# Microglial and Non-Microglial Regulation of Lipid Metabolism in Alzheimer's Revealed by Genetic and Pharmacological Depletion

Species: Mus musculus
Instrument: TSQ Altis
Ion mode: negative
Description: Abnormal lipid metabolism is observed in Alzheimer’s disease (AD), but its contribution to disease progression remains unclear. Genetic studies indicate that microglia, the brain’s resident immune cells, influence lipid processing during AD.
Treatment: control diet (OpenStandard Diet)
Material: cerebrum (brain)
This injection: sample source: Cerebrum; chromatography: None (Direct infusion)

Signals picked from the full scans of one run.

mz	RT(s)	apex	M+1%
935.4	34	3.8e4	-
904.6	34	3.4e4	-
649.4	34	3.3e4	62
928.6	34	2.9e4	-
998.6	34	2.7e4	-
851.7	34	2.5e4	-
933.4	34	2.3e4	-
674.2	34	2.3e4	-
567.1	34	2.3e4	-
641.6	34	2.2e4	-
975.7	34	1.9e4	-
544.5	34	1.6e4	-
719.4	35	4.2e4	-
812.2	35	3.6e4	-
542.3	35	3.6e4	-
676.6	35	3.6e4	-
817.5	35	3.3e4	49
601.4	35	3.3e4	-
839.1	35	3.1e4	-
585.3	35	3.1e4	-
901.5	35	2.8e4	-
973.9	35	2.6e4	-
854.4	35	2.5e4	-
859.7	35	2.2e4	-
508.7	35	1.6e4	-
800.5	36	3.6e4	-
943.5	36	3.5e4	-
831.6	36	3.4e4	-
895.2	36	3.3e4	-
519.3	36	3.3e4	-
912.1	36	3.0e4	-
827.8	36	2.9e4	-
941.9	36	2.5e4	-
669.3	36	2.4e4	-
915.4	36	2.4e4	-
648.0	36	2.1e4	-
933.8	36	1.9e4	-
574.5	36	1.7e4	-
783.5	37	5.2e4	-
675.6	37	4.3e4	-
